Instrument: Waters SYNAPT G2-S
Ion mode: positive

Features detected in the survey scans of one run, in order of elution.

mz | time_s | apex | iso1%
556.4409 | 1060 | 1.0e3 | -
830.6610 | 1060 | 7.8e2 | -
261.1958 | 1060 | 6.3e2 | -
821.7418 | 1060 | 5.8e2 | -
728.5908 | 1060 | 5.5e2 | -
777.5707 | 1060 | 4.6e2 | -
843.6662 | 1064 | 1.2e3 | -
523.4735 | 1064 | 1.1e3 | -
380.2934 | 1064 | 9.9e2 | -
752.2444 | 1064 | 8.8e2 | -
382.2530 | 1064 | 7.6e2 | -
818.6563 | 1064 | 7.5e2 | -
153.0912 | 1064 | 6.3e2 | -
761.5775 | 1064 | 6.1e2 | -
752.6366 | 1064 | 5.8e2 | -
220.1708 | 1064 | 5.0e2 | -
281.1002 | 1064 | 4.0e2 | -
371.2264 | 1069 | 1.8e3 | -
237.1961 | 1069 | 1.5e3 | -
764.2106 | 1069 | 1.1e3 | -
707.1242 | 1069 | 1.1e3 | -
831.6844 | 1069 | 1.0e3 | -
239.1501 | 1069 | 9.3e2 | -
238.1807 | 1069 | 7.7e2 | -
836.7661 | 1069 | 6.7e2 | -
153.1386 | 1069 | 6.5e2 | -
797.7396 | 1069 | 5.7e2 | -
267.9992 | 1069 | 4.8e2 | -
136.0619 | 1069 | 4.6e2 | -
792.6639 | 1069 | 4.6e2 | -
211.1803 | 1072 | 7.3e2 | -
711.2080 | 1072 | 6.4e2 | -
225.1606 | 1072 | 5.7e2 | -
782.7236 | 1072 | 5.5e2 | -
604.5367 | 1072 | 5.1e2 | -
309.1885 | 1076 | 1.1e3 | -
843.6936 | 1076 | 8.8e2 | -
787.5888 | 1076 | 8.2e2 | -
371.0636 | 1076 | 7.5e2 | -
295.2072 | 1076 | 7.4e2 | -
281.1850 | 1076 | 6.3e2 | -
570.4534 | 1076 | 6.1e2 | -
792.7029 | 1076 | 5.4e2 | -
849.7719 | 1076 | 5.2e2 | -
846.6521 | 1076 | 4.8e2 | -
198.1852 | 1076 | 4.1e2 | -
689.1965 | 1081 | 2.5e3 | -
487.5052 | 1081 | 1.4e3 | -
476.3038 | 1081 | 1.1e3 | -
283.2631 | 1081 | 1.1e3 | -
432.2787 | 1081 | 9.6e2 | -
723.5000 | 1081 | 9.2e2 | -
644.4904 | 1081 | 8.1e2 | -
751.5310 | 1081 | 6.9e2 | -
745.5456 | 1081 | 5.6e2 | -
214.2531 | 1084 | 1.9e3 | -
402.3569 | 1084 | 1.6e3 | -
177.1121 | 1084 | 1.4e3 | -
283.1756 | 1084 | 1.3e3 | -
829.6680 | 1084 | 1.1e3 | -
505.0973 | 1084 | 7.3e2 | -
735.5220 | 1084 | 7.3e2 | -
151.0968 | 1084 | 5.5e2 | -
286.3100 | 1089 | 1.4e3 | -
841.6549 | 1089 | 9.8e2 | -
844.6687 | 1089 | 6.5e2 | -
526.4264 | 1089 | 6.0e2 | -
641.5859 | 1089 | 5.9e2 | -
202.1800 | 1089 | 5.6e2 | -
267.9967 | 1089 | 4.4e2 | -
672.5157 | 1089 | 4.0e2 | -
217.1047 | 1093 | 3.9e3 | -
750.5238 | 1093 | 1.4e3 | -
519.1405 | 1093 | 1.4e3 | -
786.5972 | 1093 | 1.2e3 | -
206.1174 | 1093 | 1.2e3 | -
537.4873 | 1093 | 1.1e3 | -
563.5010 | 1093 | 8.4e2 | -
193.1451 | 1093 | 8.0e2 | -
279.2058 | 1093 | 8.0e2 | -
621.3929 | 1093 | 7.6e2 | -
753.2363 | 1093 | 7.4e2 | -
328.2081 | 1093 | 7.4e2 | -
221.1377 | 1093 | 4.7e2 | -
210.2014 | 1093 | 4.2e2 | -
323.1970 | 1097 | 1.3e3 | -
241.2354 | 1097 | 1.3e3 | -
838.2395 | 1097 | 9.9e2 | -
371.3266 | 1097 | 9.0e2 | -
228.1020 | 1097 | 7.7e2 | -
251.0467 | 1097 | 7.5e2 | -
193.1705 | 1097 | 7.4e2 | -
751.5165 | 1097 | 5.9e2 | -
164.1067 | 1097 | 5.1e2 | -
191.0010 | 1097 | 3.8e2 | -
282.2059 | 1097 | 3.5e2 | -
199.1806 | 1101 | 1.2e3 | -
564.3619 | 1101 | 1.2e3 | -
764.5398 | 1101 | 8.7e2 | -
355.2184 | 1101 | 7.7e2 | -
708.1297 | 1101 | 6.5e2 | -
782.7158 | 1101 | 5.9e2 | -
151.1238 | 1101 | 5.3e2 | -
669.6129 | 1101 | 4.9e2 | -
228.2316 | 1101 | 4.8e2 | -
818.6557 | 1101 | 4.2e2 | -
399.2491 | 1104 | 1.5e3 | -
415.2526 | 1104 | 1.2e3 | -
788.6059 | 1104 | 1.0e3 | -
277.1911 | 1104 | 1.0e3 | -
564.3560 | 1104 | 9.6e2 | -
540.4448 | 1104 | 7.2e2 | -
236.2012 | 1104 | 7.2e2 | -
761.5872 | 1104 | 5.2e2 | -
702.4113 | 1104 | 4.9e2 | -
615.4936 | 1104 | 4.8e2 | -
401.2683 | 1104 | 4.7e2 | -
614.1793 | 1109 | 2.2e3 | -
210.1856 | 1109 | 1.2e3 | -
837.2246 | 1109 | 1.1e3 | -
844.6763 | 1109 | 7.3e2 | -
354.2839 | 1109 | 7.2e2 | -
509.3574 | 1109 | 6.9e2 | -
325.3286 | 1109 | 6.0e2 | -
658.5084 | 1109 | 5.8e2 | -
831.6657 | 1109 | 4.6e2 | -
549.4924 | 1113 | 8.7e2 | -
483.1756 | 1113 | 8.5e2 | -
340.3937 | 1113 | 7.2e2 | -
269.2665 | 1113 | 5.8e2 | -
402.4086 | 1113 | 4.7e2 | -
487.5089 | 1118 | 1.4e3 | -
808.7406 | 1118 | 8.4e2 | -
347.3139 | 1118 | 7.9e2 | -
693.1767 | 1118 | 7.6e2 | -
685.4430 | 1118 | 7.4e2 | -
796.7408 | 1118 | 7.3e2 | -
185.1645 | 1118 | 7.0e2 | -
158.1540 | 1118 | 6.6e2 | -
817.6466 | 1118 | 6.0e2 | -
457.2694 | 1118 | 5.4e2 | -
283.0533 | 1118 | 5.4e2 | -
307.0437 | 1121 | 3.0e3 | -
137.0462 | 1121 | 2.7e3 | -
346.3115 | 1121 | 2.0e3 | -
614.1850 | 1121 | 1.6e3 | -
522.5958 | 1121 | 1.5e3 | -
242.2838 | 1121 | 1.4e3 | -
223.2172 | 1121 | 9.9e2 | -
476.3068 | 1121 | 9.4e2 | -
313.3209 | 1121 | 8.3e2 | -
672.5241 | 1121 | 7.7e2 | -
363.3090 | 1121 | 7.4e2 | -
781.1601 | 1121 | 7.2e2 | -
326.9606 | 1121 | 7.0e2 | -
270.3148 | 1121 | 5.9e2 | -
823.7527 | 1121 | 5.0e2 | -
761.6028 | 1121 | 4.8e2 | -
509.4568 | 1121 | 4.8e2 | -
779.1479 | 1126 | 2.4e3 | -
149.0237 | 1126 | 1.6e3 | -
764.2173 | 1126 | 8.1e2 | -
577.3655 | 1126 | 7.7e2 | -
399.3567 | 1126 | 7.3e2 | -
371.1019 | 1126 | 7.3e2 | -
388.2541 | 1126 | 7.2e2 | -
828.5172 | 1126 | 7.0e2 | -
585.2900 | 1126 | 6.3e2 | -
652.4117 | 1126 | 6.3e2 | -
175.1323 | 1126 | 5.5e2 | -
832.6768 | 1126 | 5.4e2 | -
371.0634 | 1126 | 4.8e2 | -
550.4869 | 1126 | 4.4e2 | -
268.2634 | 1130 | 3.2e3 | -
261.1307 | 1130 | 2.1e3 | -
184.1808 | 1130 | 2.1e3 | -
237.1599 | 1130 | 1.1e3 | -
307.2018 | 1130 | 1.1e3 | -
322.2117 | 1130 | 1.1e3 | -
827.6513 | 1130 | 7.0e2 | -
745.5549 | 1130 | 6.9e2 | -
697.6540 | 1130 | 6.8e2 | -
218.1084 | 1130 | 6.2e2 | -
445.2929 | 1130 | 5.7e2 | -
848.7775 | 1130 | 4.8e2 | -
210.1568 | 1133 | 1.3e3 | -
341.3523 | 1133 | 1.1e3 | -
459.2783 | 1133 | 8.6e2 | -
787.5879 | 1133 | 7.7e2 | -
225.1962 | 1133 | 7.7e2 | -
760.5817 | 1133 | 7.1e2 | -
801.6215 | 1133 | 6.6e2 | -
846.7115 | 1133 | 5.6e2 | -
523.4700 | 1138 | 1.1e3 | -
838.2348 | 1138 | 8.8e2 | -
166.1592 | 1138 | 8.0e2 | -
708.1208 | 1138 | 6.7e2 | -
824.7677 | 1138 | 6.3e2 | -
315.1783 | 1138 | 5.5e2 | -
184.1683 | 1138 | 5.1e2 | -
